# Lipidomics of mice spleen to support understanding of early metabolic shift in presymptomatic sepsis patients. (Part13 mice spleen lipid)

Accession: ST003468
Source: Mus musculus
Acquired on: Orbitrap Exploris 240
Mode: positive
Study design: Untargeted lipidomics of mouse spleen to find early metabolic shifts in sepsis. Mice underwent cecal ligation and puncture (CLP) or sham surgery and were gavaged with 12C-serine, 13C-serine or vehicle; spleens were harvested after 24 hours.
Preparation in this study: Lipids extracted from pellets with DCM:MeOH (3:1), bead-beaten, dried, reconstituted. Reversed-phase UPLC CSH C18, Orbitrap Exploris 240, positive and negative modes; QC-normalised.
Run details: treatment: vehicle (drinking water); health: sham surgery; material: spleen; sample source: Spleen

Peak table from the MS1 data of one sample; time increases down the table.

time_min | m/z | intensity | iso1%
1.79 | 518.361 | 2.1e5 | 47
1.80 | 464.410 | 2.2e5 | 28
1.81 | 354.337 | 4.1e5 | 26
1.81 | 369.200 | 2.6e5 | 28
1.81 | 521.118 | 2.5e5 | 42
1.81 | 716.552 | 2.3e5 | 50
1.81 | 974.662 | 2.2e5 | 58
1.83 | 496.348 | 2.4e5 | 52
1.84 | 300.290 | 3.3e5 | 21
1.85 | 930.636 | 5.3e5 | 57
1.85 | 474.335 | 2.4e5 | 56
1.86 | 672.526 | 3.9e5 | 37
1.88 | 886.610 | 9.7e5 | 50
1.88 | 523.097 | 6.6e5 | 47
1.88 | 540.161 | 3.2e5 | 52
1.88 | 568.155 | 1.8e5 | 60
1.90 | 408.293 | 1.6e6 | 25
1.90 | 470.215 | 8.8e5 | 28
1.90 | 628.499 | 5.6e5 | 43
1.90 | 890.641 | 1.8e5 | 51
1.91 | 842.584 | 1.5e6 | 44
1.91 | 546.353 | 4.5e5 | 24
1.91 | 422.348 | 1.9e5 | 26
1.92 | 427.303 | 7.4e5 | 29
1.92 | 387.311 | 6.3e5 | 24
1.92 | 450.379 | 2.9e5 | 25
1.92 | 405.321 | 1.9e5 | 19
1.94 | 846.615 | 3.5e5 | 46
1.95 | 454.389 | 1.7e6 | 31
1.95 | 584.473 | 6.7e5 | 36
1.95 | 314.342 | 6.0e5 | 18
1.95 | 326.306 | 2.1e5 | -
1.96 | 798.558 | 1.4e6 | 50
1.96 | 354.337 | 3.7e5 | -
1.96 | 427.426 | 1.9e5 | -
1.96 | 540.124 | 1.8e5 | -
1.97 | 523.097 | 4.5e5 | -
1.98 | 550.387 | 8.9e5 | -
1.99 | 754.532 | 1.4e6 | -
1.99 | 540.447 | 8.2e5 | -
1.99 | 430.389 | 7.4e5 | -
2.00 | 227.022 | 1.6e6 | -
2.00 | 248.059 | 1.5e6 | -
2.00 | 503.108 | 1.2e6 | -
2.00 | 300.061 | 1.0e6 | -
2.00 | 504.108 | 7.5e5 | -
2.00 | 626.215 | 5.5e5 | -
2.01 | 225.061 | 1.9e6 | -
2.01 | 224.063 | 1.9e6 | -
2.01 | 281.052 | 1.8e6 | -
2.01 | 267.000 | 1.3e6 | -
2.01 | 581.188 | 1.2e6 | -
2.01 | 285.009 | 9.3e5 | -
2.01 | 268.978 | 7.4e5 | -
2.01 | 599.186 | 5.2e5 | -
2.01 | 598.187 | 5.0e5 | -
2.01 | 227.451 | 4.9e5 | -
2.02 | 710.505 | 7.8e5 | -
2.02 | 536.167 | 7.5e5 | -
2.02 | 711.508 | 5.8e5 | -
2.02 | 301.059 | 5.4e5 | -
2.03 | 758.562 | 5.8e5 | -
2.05 | 518.368 | 1.3e6 | 40
2.05 | 496.421 | 1.2e6 | -
2.05 | 574.431 | 1.1e6 | -
2.05 | 546.400 | 8.2e5 | -
2.05 | 415.237 | 5.1e5 | -
2.05 | 610.238 | 4.4e5 | -
2.05 | 666.479 | 4.4e5 | -
2.07 | 224.128 | 9.2e5 | -
2.07 | 714.536 | 8.5e5 | -
2.07 | 428.373 | 1.8e5 | -
2.08 | 270.316 | 4.3e5 | -
2.08 | 480.405 | 2.3e5 | 45
2.09 | 523.097 | 4.0e5 | 40
2.09 | 667.481 | 3.4e5 | 28
2.09 | 540.123 | 3.2e5 | -
2.09 | 282.905 | 2.4e5 | -
2.10 | 452.395 | 6.6e5 | 28
2.10 | 422.399 | 2.1e5 | -
2.11 | 670.510 | 8.3e5 | 31
2.12 | 645.466 | 2.3e5 | 60
2.13 | 742.637 | 1.9e6 | 41
2.13 | 715.609 | 1.1e6 | -
2.13 | 728.623 | 5.8e5 | -
2.13 | 741.639 | 4.4e5 | -
2.13 | 623.454 | 2.8e5 | 61
2.14 | 483.226 | 7.0e5 | 29
2.14 | 437.219 | 2.3e5 | -
2.14 | 678.470 | 2.2e5 | 51
2.14 | 567.177 | 1.9e5 | -
2.15 | 669.548 | 3.2e5 | 43
2.15 | 401.247 | 3.2e5 | 22
2.15 | 736.454 | 2.3e5 | -
2.15 | 694.539 | 2.1e5 | -
2.15 | 496.340 | 1.8e5 | -
2.17 | 735.485 | 1.4e6 | 41
2.17 | 683.544 | 1.4e6 | 29
2.17 | 626.484 | 8.4e5 | 39
2.17 | 680.535 | 6.1e5 | 80
